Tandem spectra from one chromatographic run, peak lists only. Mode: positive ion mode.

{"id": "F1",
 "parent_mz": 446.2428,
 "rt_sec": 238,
 "peak_mz": [87.114, 129.108, 141.104, 143.122, 158.062, 159.095, 164.114, 173.131, 204.135, 209.142, 221.116, 226.117, 237.135, 245.190, 271.058, 271.169, 272.062, 288.096, 323.667, 348.152, 357.185, 390.208],
 "height": [21, 21, 20, 19, 21, 51, 20, 24, 22, 27, 22, 19, 29, 22, 100, 23, 24, 20, 23, 21, 19, 24]}

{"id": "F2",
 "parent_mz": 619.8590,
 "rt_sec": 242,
 "peak_mz": [120.087, 143.124, 156.077, 207.065, 225.123, 227.042, 229.155, 230.160, 267.119, 270.182, 296.162, 329.137, 376.183, 377.237, 398.236, 433.266, 437.206, 440.704, 497.829, 531.303, 543.264, 617.367],
 "height": [15, 18, 14, 23, 21, 14, 100, 21, 14, 21, 15, 16, 18, 15, 20, 15, 14, 14, 17, 15, 14, 17]}

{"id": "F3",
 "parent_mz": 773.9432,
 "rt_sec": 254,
 "peak_mz": [126.029, 300.202, 338.260, 355.258, 356.261, 373.259, 383.223, 462.263, 463.266, 464.270, 480.278, 481.281, 482.276, 484.277, 496.271, 498.285, 499.288, 500.296, 514.739, 516.303, 517.304, 518.289],
 "height": [7, 2, 2, 5, 2, 2, 4, 22, 8, 3, 100, 24, 7, 2, 3, 20, 6, 2, 2, 6, 2, 3]}

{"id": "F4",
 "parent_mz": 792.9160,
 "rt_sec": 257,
 "peak_mz": [179.067, 305.161, 350.192, 380.239, 439.670, 462.266, 463.264, 479.257, 480.273, 481.283, 482.277, 498.286, 499.292, 501.208, 510.290, 511.286, 516.295, 536.272, 538.281, 539.291, 540.273, 785.930],
 "height": [10, 16, 10, 10, 11, 20, 22, 14, 100, 41, 12, 34, 16, 10, 10, 12, 18, 17, 46, 13, 15, 11]}

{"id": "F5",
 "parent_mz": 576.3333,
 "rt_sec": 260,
 "peak_mz": [126.028, 147.125, 159.122, 161.135, 175.155, 227.180, 302.136, 319.239, 337.252, 338.253, 355.259, 356.263, 396.308, 450.270, 451.278, 462.265, 463.272, 464.282, 480.277, 481.278, 482.276, 498.284],
 "height": [100, 14, 18, 37, 21, 22, 15, 22, 42, 27, 34, 16, 17, 14, 22, 72, 33, 22, 60, 35, 16, 13]}

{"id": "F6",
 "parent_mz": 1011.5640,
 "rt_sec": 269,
 "peak_mz": [126.030, 183.082, 337.249, 367.235, 449.899, 460.250, 462.267, 463.261, 468.284, 478.263, 479.262, 480.281, 481.278, 482.282, 496.273, 496.327, 497.277, 498.287, 500.281, 512.272, 744.864, 899.906],
 "height": [15, 10, 13, 11, 11, 23, 19, 21, 15, 38, 12, 31, 27, 12, 100, 21, 29, 53, 16, 10, 12, 11]}

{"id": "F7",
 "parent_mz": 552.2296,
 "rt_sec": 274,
 "peak_mz": [110.077, 136.084, 149.136, 153.025, 161.046, 177.091, 187.090, 201.126, 215.141, 219.080, 229.144, 236.089, 285.166, 309.972, 317.245, 393.260, 409.237, 410.220, 436.242, 534.219, 535.235, 552.230],
 "height": [13, 7, 8, 7, 8, 8, 8, 9, 8, 7, 7, 9, 7, 10, 8, 7, 8, 9, 7, 8, 10, 100]}

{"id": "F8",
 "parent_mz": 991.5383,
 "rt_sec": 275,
 "peak_mz": [126.028, 299.068, 336.249, 337.254, 353.243, 371.254, 394.724, 460.246, 463.273, 478.261, 479.261, 480.258, 480.287, 480.340, 481.285, 496.272, 497.278, 498.284, 499.288, 500.396, 519.314, 991.535],
 "height": [13, 5, 5, 6, 5, 7, 5, 5, 8, 16, 5, 4, 9, 5, 7, 100, 39, 28, 9, 5, 5, 8]}

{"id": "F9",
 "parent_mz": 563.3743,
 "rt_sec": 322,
 "peak_mz": [112.097, 129.105, 148.010, 162.122, 187.150, 191.080, 211.090, 223.109, 240.136, 242.203, 261.140, 276.194, 282.096, 290.176, 350.193, 356.207, 384.039, 393.315, 421.318, 428.682, 459.215, 563.377],
 "height": [9, 11, 9, 11, 9, 9, 11, 11, 10, 9, 9, 10, 9, 11, 11, 12, 11, 10, 9, 10, 10, 100]}

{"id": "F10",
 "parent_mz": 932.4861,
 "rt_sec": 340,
 "peak_mz": [107.021, 147.073, 149.070, 199.073, 254.935, 280.136, 306.103, 318.173, 321.080, 357.127, 456.101, 534.228, 599.411, 785.189, 786.911, 825.429, 834.822, 836.419, 853.437, 859.754, 871.386, 900.472],
 "height": [75, 82, 68, 88, 67, 72, 82, 100, 72, 95, 88, 86, 74, 95, 74, 75, 68, 70, 79, 71, 87, 78]}

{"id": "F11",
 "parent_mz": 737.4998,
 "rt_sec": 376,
 "peak_mz": [60.088, 104.113, 129.099, 149.143, 164.989, 173.143, 184.076, 225.132, 238.121, 259.132, 329.104, 335.187, 395.170, 438.195, 483.059, 517.223, 525.087, 526.254, 580.287, 582.786, 622.890, 737.500],
 "height": [8, 10, 8, 8, 10, 11, 8, 8, 9, 8, 8, 8, 9, 16, 9, 8, 9, 9, 9, 9, 8, 100]}

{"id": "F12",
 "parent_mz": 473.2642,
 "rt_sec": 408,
 "peak_mz": [53.068, 97.112, 111.123, 121.068, 137.006, 138.979, 146.007, 193.022, 194.999, 219.142, 242.203, 249.191, 264.268, 313.271, 313.324, 314.277, 353.267, 354.147, 415.216, 423.168, 430.185, 433.231],
 "height": [12, 8, 9, 12, 12, 8, 11, 8, 7, 9, 7, 10, 7, 12, 12, 10, 9, 9, 24, 8, 9, 100]}

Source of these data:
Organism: Mus musculus
Instrument: maXis
Preparation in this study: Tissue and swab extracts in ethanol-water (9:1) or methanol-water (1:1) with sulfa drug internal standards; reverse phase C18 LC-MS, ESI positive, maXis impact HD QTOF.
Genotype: germ free
Sex: female
Extract: ethanol-water (9:1)
Method: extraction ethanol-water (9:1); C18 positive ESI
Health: healthy
Title: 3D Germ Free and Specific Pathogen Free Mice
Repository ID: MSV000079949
